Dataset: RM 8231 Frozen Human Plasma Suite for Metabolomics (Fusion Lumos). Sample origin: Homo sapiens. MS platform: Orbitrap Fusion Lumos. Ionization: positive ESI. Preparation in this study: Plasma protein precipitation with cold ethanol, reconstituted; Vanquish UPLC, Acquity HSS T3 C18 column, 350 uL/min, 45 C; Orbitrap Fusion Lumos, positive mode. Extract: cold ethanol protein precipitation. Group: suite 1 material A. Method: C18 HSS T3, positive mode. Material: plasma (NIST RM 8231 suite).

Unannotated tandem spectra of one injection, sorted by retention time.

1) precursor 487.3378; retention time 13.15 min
66.979 4; 69.069 7; 93.888 5; 146.981 25; 181.814 5; 184.072 8; 199.900 5; 341.292 6; 380.971 6; 487.336 100

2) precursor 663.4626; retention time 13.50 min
57.069 3; 60.044 2; 60.080 3; 86.096 10; 124.999 4; 184.072 100; 284.853 2; 384.147 2; 496.266 4; 557.758 2

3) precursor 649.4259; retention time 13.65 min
104.106 20; 120.164 5; 184.072 15; 314.322 5; 352.675 7; 568.727 6; 649.428 100

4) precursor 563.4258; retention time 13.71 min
57.069 4; 69.069 4; 81.069 4; 95.085 4; 104.106 7; 184.072 6; 247.165 7; 248.168 4; 339.249 81; 340.252 100

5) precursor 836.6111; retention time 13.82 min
60.080 3; 71.072 3; 81.069 3; 86.096 25; 95.085 3; 124.999 9; 146.981 25; 184.072 100; 185.075 3; 655.557 4

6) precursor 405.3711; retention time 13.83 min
67.054 75; 69.069 31; 81.069 95; 83.085 25; 95.085 100; 97.100 22; 109.100 52; 123.116 25; 137.132 21; 405.372 100

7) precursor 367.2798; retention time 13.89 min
57.069 100; 60.080 36; 63.018 29; 69.069 56; 71.085 54; 83.085 40; 93.069 29; 102.090 29; 216.111 30; 322.230 36

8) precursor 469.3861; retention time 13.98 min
136.920 8; 154.931 11; 172.941 8; 327.161 20; 345.172 25; 363.183 15; 407.119 23; 425.129 41; 443.139 100; 444.142 16

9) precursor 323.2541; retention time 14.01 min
56.964 100; 60.000 4; 91.928 5; 92.985 8; 116.956 6; 192.002 5

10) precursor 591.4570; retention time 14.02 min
57.070 5; 71.085 4; 81.069 4; 95.085 4; 184.072 4; 311.217 9; 312.221 8; 339.249 82; 340.252 100; 413.312 3

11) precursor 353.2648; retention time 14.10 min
57.069 8; 69.069 11; 71.085 7; 81.069 13; 95.085 7; 109.100 7; 307.281 9; 321.208 9; 339.220 17; 353.266 100

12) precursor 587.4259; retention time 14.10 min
57.069 1; 67.054 1; 81.069 2; 82.064 3; 95.085 2; 109.100 1; 264.267 100; 265.271 78; 341.359 1; 587.425 38

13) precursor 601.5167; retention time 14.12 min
57.069 39; 67.054 72; 69.069 49; 81.069 93; 83.085 42; 93.069 31; 95.085 100; 109.101 49; 121.101 34; 601.520 64

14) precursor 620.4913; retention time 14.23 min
57.070 3; 86.096 10; 124.999 5; 184.073 100; 185.076 18; 337.233 6; 338.237 6; 339.249 51; 340.253 51; 620.490 98

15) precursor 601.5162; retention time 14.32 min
55.054 35; 67.054 75; 69.069 54; 81.069 97; 83.085 46; 95.085 100; 97.100 31; 109.100 49; 121.100 36; 601.508 66

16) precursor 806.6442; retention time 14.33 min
86.096 11; 121.101 4; 124.999 10; 184.072 93; 185.076 8; 541.655 4; 581.620 4; 682.642 4; 741.018 4; 806.645 100

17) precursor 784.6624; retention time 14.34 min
57.069 3; 60.080 3; 81.069 2; 86.096 14; 124.999 6; 146.981 3; 184.072 100; 185.076 5; 264.268 26; 282.277 2

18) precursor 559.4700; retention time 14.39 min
55.054 18; 67.054 22; 69.069 24; 81.069 29; 83.085 23; 95.085 32; 109.100 18; 121.100 18; 236.236 20; 559.472 100

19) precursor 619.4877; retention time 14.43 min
86.096 5; 95.085 4; 184.072 45; 264.267 16; 265.270 12; 338.236 4; 339.249 64; 340.252 100; 341.255 68; 359.247 8

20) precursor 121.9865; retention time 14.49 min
53.038 3; 57.934 100; 58.942 2; 59.940 5; 67.054 2; 79.054 6; 94.064 4; 95.048 2; 107.072 4; 107.971 16

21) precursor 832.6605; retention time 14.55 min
60.080 4; 86.096 16; 124.999 6; 184.072 100; 185.076 9; 262.251 3; 385.852 2; 420.353 3; 621.158 3; 832.660 86

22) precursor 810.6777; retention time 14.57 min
60.080 2; 71.072 2; 81.070 2; 86.096 13; 124.999 6; 146.981 4; 184.072 100; 185.075 3; 264.268 18; 282.279 3

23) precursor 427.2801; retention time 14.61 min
73.046 90; 91.056 89; 98.983 46; 149.043 21; 167.054 57; 184.073 41; 225.041 27; 316.159 24; 342.995 22; 359.027 100

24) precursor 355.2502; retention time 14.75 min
56.964 13; 57.069 2; 73.046 17; 81.069 3; 91.056 27; 95.084 2; 268.977 4; 285.008 19; 323.225 30; 341.234 100

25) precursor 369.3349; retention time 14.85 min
57.033 30; 57.069 100; 69.069 22; 71.085 65; 81.069 29; 83.085 23; 85.100 40; 95.085 41; 109.100 25; 369.337 73

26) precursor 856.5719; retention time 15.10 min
60.080 3; 71.072 2; 86.096 13; 104.106 2; 124.999 7; 184.072 100; 347.094 5; 365.105 4; 694.521 4; 856.576 22

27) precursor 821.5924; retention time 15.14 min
86.096 10; 144.096 4; 164.008 5; 181.970 5; 184.072 41; 185.076 6; 309.034 5; 821.591 100

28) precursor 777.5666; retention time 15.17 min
86.096 15; 87.099 3; 98.984 2; 124.999 8; 184.072 100; 185.076 27; 186.077 16; 311.385 2; 596.058 2; 777.570 34

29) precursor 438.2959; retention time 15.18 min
57.069 4; 67.054 4; 118.916 4; 184.072 12; 322.885 4; 327.075 6; 338.307 4; 438.296 100

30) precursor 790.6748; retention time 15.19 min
60.080 3; 86.096 13; 87.099 4; 98.983 2; 124.999 8; 127.003 2; 184.072 100; 185.076 33; 186.077 23; 187.080 2

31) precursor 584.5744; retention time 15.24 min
227.117 6; 262.252 5; 271.107 4; 271.143 3; 286.130 23; 287.134 4; 297.122 39; 298.126 42; 299.138 100; 300.141 12

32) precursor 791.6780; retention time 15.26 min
60.080 2; 86.096 15; 87.099 7; 88.881 2; 124.999 7; 127.003 2; 184.072 100; 185.076 39; 186.077 44; 187.080 8

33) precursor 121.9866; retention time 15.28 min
53.038 2; 57.934 100; 58.942 2; 59.940 6; 75.945 2; 79.054 4; 80.049 2; 94.064 5; 107.072 4; 107.971 17

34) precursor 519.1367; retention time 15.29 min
73.046 16; 91.057 22; 149.044 15; 167.054 39; 262.252 57; 263.257 13; 280.263 11; 281.050 13; 299.061 100; 344.975 25

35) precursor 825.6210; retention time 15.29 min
71.072 7; 86.096 38; 125.000 5; 162.955 31; 184.072 100; 185.075 9; 199.187 4; 410.183 4; 646.664 4; 766.546 6

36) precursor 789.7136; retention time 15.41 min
60.080 3; 71.072 1; 86.096 14; 87.099 3; 98.983 1; 104.106 1; 124.999 9; 184.072 100; 185.076 25; 186.077 9

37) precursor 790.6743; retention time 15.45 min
60.080 3; 86.096 14; 87.099 3; 98.983 1; 104.106 1; 124.999 8; 184.072 100; 185.076 22; 186.077 16; 187.080 2

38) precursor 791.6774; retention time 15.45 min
60.080 4; 86.096 14; 87.099 3; 104.106 1; 124.999 8; 184.072 100; 185.076 22; 186.077 15; 187.080 3

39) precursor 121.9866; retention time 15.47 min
53.038 2; 57.934 100; 58.942 2; 59.940 5; 67.054 2; 75.945 2; 79.054 4; 94.064 4; 107.072 4; 107.971 17

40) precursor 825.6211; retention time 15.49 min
60.081 3; 71.072 5; 86.096 32; 98.984 3; 124.999 8; 146.981 5; 162.955 15; 184.073 100; 185.076 11; 642.620 3

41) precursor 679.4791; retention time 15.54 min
184.072 10; 313.203 21; 321.209 23; 331.214 20; 339.219 100; 353.234 17; 357.230 10; 377.235 13; 395.247 8; 633.474 7

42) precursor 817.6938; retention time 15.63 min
60.080 4; 86.096 21; 87.099 2; 98.983 2; 124.999 10; 127.003 2; 184.072 100; 185.076 23; 186.077 22; 187.080 4

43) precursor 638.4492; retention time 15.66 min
67.054 2; 69.069 3; 83.085 2; 95.085 2; 146.981 54; 280.262 5; 474.464 5; 492.472 3; 514.457 100; 638.448 25

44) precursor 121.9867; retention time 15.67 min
53.038 2; 57.934 100; 58.942 2; 59.940 5; 75.945 2; 79.054 4; 94.064 5; 95.048 2; 107.072 3; 107.971 16

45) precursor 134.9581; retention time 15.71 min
56.964 100; 57.934 5; 58.942 11; 70.980 87; 76.952 4; 79.053 5; 84.959 4; 88.990 44; 95.048 4; 107.000 22

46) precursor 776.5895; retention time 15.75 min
55.054 2; 67.053 3; 83.085 3; 146.981 79; 184.072 15; 264.268 4; 390.372 4; 612.605 7; 652.597 100; 776.589 18

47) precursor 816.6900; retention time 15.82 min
60.080 4; 86.096 17; 87.099 4; 98.983 2; 124.999 9; 127.003 2; 184.072 100; 185.076 30; 186.077 19; 187.080 2

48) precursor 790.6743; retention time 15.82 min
60.080 3; 71.072 2; 86.096 13; 87.099 1; 104.106 1; 124.999 7; 184.072 100; 185.076 12; 186.077 8; 187.081 1

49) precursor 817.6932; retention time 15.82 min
60.080 4; 86.096 17; 87.099 4; 104.106 2; 124.999 9; 127.003 3; 184.072 100; 185.076 32; 186.077 27; 187.080 6

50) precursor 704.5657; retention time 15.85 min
60.080 4; 86.096 14; 87.099 5; 104.106 2; 124.999 8; 127.003 2; 184.072 100; 185.076 41; 186.077 34; 187.080 4

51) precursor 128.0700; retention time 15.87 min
55.041 2; 55.054 5; 68.049 3; 70.065 100; 78.046 3; 82.064 10; 83.072 5; 100.075 74; 102.046 6; 128.070 15

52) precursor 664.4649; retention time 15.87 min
60.050 2; 67.053 2; 81.069 2; 146.980 58; 262.251 2; 280.262 4; 500.480 5; 518.487 3; 540.472 100; 664.464 22

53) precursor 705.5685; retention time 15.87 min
60.080 5; 86.096 17; 87.099 6; 124.999 6; 127.003 5; 184.072 100; 185.076 46; 186.077 58; 187.080 13; 188.081 3

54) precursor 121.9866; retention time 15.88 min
53.038 2; 57.934 100; 58.942 2; 59.940 5; 79.054 5; 81.069 2; 94.064 5; 95.048 2; 107.072 4; 107.971 16

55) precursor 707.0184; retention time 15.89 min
86.096 15; 124.999 8; 147.058 5; 184.072 100; 185.075 28; 186.077 33; 187.080 9; 339.385 5; 466.731 6; 524.502 5

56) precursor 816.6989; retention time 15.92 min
60.080 3; 71.072 1; 86.096 13; 87.099 2; 98.983 1; 104.106 1; 124.999 8; 184.072 100; 185.076 14; 186.077 2

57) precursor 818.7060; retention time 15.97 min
60.080 3; 86.096 17; 87.099 4; 98.983 2; 104.106 2; 124.999 9; 184.072 100; 185.076 30; 186.077 21; 187.080 2

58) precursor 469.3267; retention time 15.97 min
104.106 10; 184.071 7; 189.015 12; 329.171 22; 469.326 100

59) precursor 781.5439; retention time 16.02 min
60.080 3; 86.096 16; 87.099 5; 104.107 2; 124.999 8; 184.072 100; 185.076 32; 186.077 21; 187.080 3; 264.267 2

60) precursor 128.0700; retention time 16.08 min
55.041 2; 55.054 5; 68.049 3; 70.064 100; 78.046 4; 82.064 8; 83.072 5; 100.075 72; 102.046 6; 128.070 13

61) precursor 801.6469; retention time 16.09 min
60.080 3; 71.073 1; 86.096 16; 87.099 2; 98.983 1; 124.999 8; 146.981 2; 184.072 100; 185.076 10; 186.077 1

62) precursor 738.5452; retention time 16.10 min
82.064 5; 86.096 4; 134.109 4; 184.072 17; 198.197 3; 264.267 100; 471.298 4; 484.322 4; 614.622 5; 738.546 61

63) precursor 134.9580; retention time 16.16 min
56.964 100; 57.934 4; 58.942 12; 70.980 96; 75.945 5; 79.054 6; 88.990 44; 91.053 4; 95.048 4; 107.000 21

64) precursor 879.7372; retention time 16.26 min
60.080 3; 69.069 3; 81.069 3; 86.096 16; 87.099 3; 95.085 3; 124.999 11; 184.072 100; 185.076 12; 879.749 4

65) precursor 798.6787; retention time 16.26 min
60.080 4; 71.072 2; 86.096 19; 87.099 2; 104.106 4; 124.999 10; 184.072 100; 185.076 9; 264.268 17; 265.271 3

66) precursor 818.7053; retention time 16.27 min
60.080 4; 71.072 1; 86.096 16; 87.099 4; 98.983 2; 104.106 1; 124.999 9; 184.072 100; 185.076 26; 186.077 16

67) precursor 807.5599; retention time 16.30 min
60.080 3; 86.096 18; 87.099 3; 104.106 3; 124.999 10; 184.072 100; 185.001 2; 185.076 29; 186.077 23; 530.643 3

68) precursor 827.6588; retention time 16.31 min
60.080 3; 67.054 2; 71.072 3; 86.096 24; 124.999 10; 146.981 11; 184.072 100; 185.076 11; 186.077 7; 644.474 4

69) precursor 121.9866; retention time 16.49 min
53.038 2; 57.934 100; 59.940 5; 67.054 2; 79.053 5; 80.049 2; 94.064 5; 95.048 2; 107.072 5; 107.971 17

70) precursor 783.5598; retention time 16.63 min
60.080 5; 71.072 2; 86.096 15; 87.099 4; 104.106 2; 124.999 8; 184.072 100; 185.076 33; 186.077 23; 187.080 2

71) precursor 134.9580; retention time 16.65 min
56.964 100; 57.934 5; 58.942 12; 70.980 93; 75.945 4; 79.053 6; 88.990 43; 95.048 5; 107.000 21; 121.016 4

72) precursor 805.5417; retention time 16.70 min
71.072 9; 86.096 41; 87.099 8; 104.106 5; 124.999 6; 146.981 22; 184.072 100; 185.076 14; 621.464 5; 622.473 12

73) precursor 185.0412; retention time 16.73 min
60.080 11; 61.084 13; 72.076 10; 87.099 100; 88.952 10; 98.983 26; 105.110 6; 124.999 61; 126.003 40; 143.084 3

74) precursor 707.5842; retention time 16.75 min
60.080 4; 86.096 14; 87.099 6; 104.106 3; 124.999 7; 127.003 3; 184.072 100; 185.076 54; 186.077 63; 187.080 17

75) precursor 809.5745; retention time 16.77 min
60.080 3; 86.096 16; 87.099 3; 124.999 8; 184.072 100; 184.100 2; 185.076 31; 186.077 18; 187.080 2; 705.070 2

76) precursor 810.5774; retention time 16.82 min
86.096 19; 124.998 12; 144.150 5; 184.072 100; 185.075 33; 186.077 34; 460.330 5; 678.254 7; 753.009 6; 768.004 6

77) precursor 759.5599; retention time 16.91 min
60.080 2; 71.072 2; 86.096 14; 87.099 4; 124.999 9; 127.003 2; 184.072 100; 185.076 33; 186.077 23; 187.081 3

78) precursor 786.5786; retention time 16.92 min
60.080 3; 86.096 17; 87.099 5; 104.106 2; 124.999 8; 127.003 2; 184.072 100; 185.076 36; 186.077 36; 187.080 9

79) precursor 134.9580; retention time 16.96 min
56.964 100; 57.934 5; 58.942 11; 70.980 93; 75.945 4; 79.054 6; 88.990 41; 91.054 5; 95.048 5; 107.000 22

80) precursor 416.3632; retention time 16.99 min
122.072 2; 150.067 23; 151.074 100; 152.078 45; 153.086 5; 164.082 4; 165.086 3; 177.090 2; 191.106 17; 192.109 15

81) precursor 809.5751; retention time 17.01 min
60.080 4; 71.072 2; 86.096 17; 87.099 4; 124.999 9; 127.003 2; 184.072 100; 185.076 28; 186.077 18; 187.080 2

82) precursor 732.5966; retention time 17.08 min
60.080 3; 71.072 1; 86.096 11; 87.099 2; 104.106 1; 124.999 6; 184.072 100; 185.076 16; 186.077 13; 187.080 2

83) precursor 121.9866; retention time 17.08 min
53.038 2; 57.934 100; 58.942 2; 59.940 5; 67.054 2; 79.054 5; 94.064 4; 95.048 2; 107.072 4; 107.971 17

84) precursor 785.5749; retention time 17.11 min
60.080 3; 71.072 2; 86.096 20; 87.099 4; 104.106 2; 124.999 9; 184.072 100; 185.076 31; 186.077 21; 187.081 2

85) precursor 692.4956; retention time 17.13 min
67.054 3; 69.069 2; 81.069 3; 95.085 3; 146.981 62; 262.251 3; 308.293 5; 528.513 5; 568.504 100; 692.495 18

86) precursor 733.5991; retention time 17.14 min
60.080 3; 71.072 1; 86.096 12; 87.099 2; 124.999 7; 184.072 100; 185.076 15

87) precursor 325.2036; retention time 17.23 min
56.964 19; 92.985 1; 110.975 1; 293.178 32; 311.188 100; 325.203 6

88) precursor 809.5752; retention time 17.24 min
60.080 4; 71.072 1; 86.096 16; 87.099 4; 104.106 1; 124.999 8; 184.072 100; 185.076 33; 186.077 23; 187.080 3

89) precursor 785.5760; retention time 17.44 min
60.080 3; 86.096 15; 87.099 4; 104.106 1; 124.999 8; 127.003 1; 184.072 100; 185.076 33; 186.077 24; 187.080 3

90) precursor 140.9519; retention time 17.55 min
76.927 6; 80.992 6; 82.946 10; 96.962 6; 97.007 5; 99.002 23; 111.022 10; 113.018 100; 115.053 6; 127.034 32

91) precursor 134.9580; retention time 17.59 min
56.964 100; 58.942 3; 70.980 83; 74.975 3; 84.959 12; 88.990 34; 102.969 2; 103.006 1; 107.000 14; 121.016 2

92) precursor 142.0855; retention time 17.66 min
55.054 29; 56.049 20; 68.049 25; 70.065 62; 84.080 77; 96.080 53; 113.018 32; 114.090 100; 115.053 22; 142.086 76

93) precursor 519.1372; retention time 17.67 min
73.046 22; 91.057 24; 149.044 20; 167.054 47; 239.093 12; 280.263 9; 281.050 13; 299.061 100; 344.975 27; 415.036 11

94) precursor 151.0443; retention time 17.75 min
56.942 68; 72.937 35; 74.952 11; 86.952 11; 88.968 13; 90.947 42; 102.947 24; 104.963 100; 108.957 8; 122.973 34

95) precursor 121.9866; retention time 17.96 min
53.038 4; 56.964 9; 57.934 100; 59.940 8; 67.054 4; 71.951 5; 80.049 5; 94.064 12; 95.048 4; 107.971 17

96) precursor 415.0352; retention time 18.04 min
61.010 3; 73.046 61; 91.056 100; 295.194 7; 313.204 33; 326.967 6; 331.214 18; 344.975 96; 345.024 3; 415.034 19

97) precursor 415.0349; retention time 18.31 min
73.046 65; 91.056 91; 167.055 3; 295.193 6; 313.203 22; 326.966 7; 331.214 11; 344.975 100; 399.004 3; 415.035 24

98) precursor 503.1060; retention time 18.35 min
73.046 25; 91.057 32; 149.044 30; 167.055 69; 239.094 18; 281.050 10; 299.060 100; 344.974 30; 359.026 15; 415.034 14

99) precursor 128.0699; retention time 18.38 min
53.038 8; 55.054 24; 67.041 13; 70.065 100; 80.049 9; 82.064 86; 86.059 9; 100.075 77; 110.059 15; 128.070 53

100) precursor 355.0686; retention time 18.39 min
72.080 8; 73.046 67; 74.046 12; 74.050 6; 91.057 100; 92.056 14; 268.978 6; 269.978 14; 285.008 27; 286.009 61
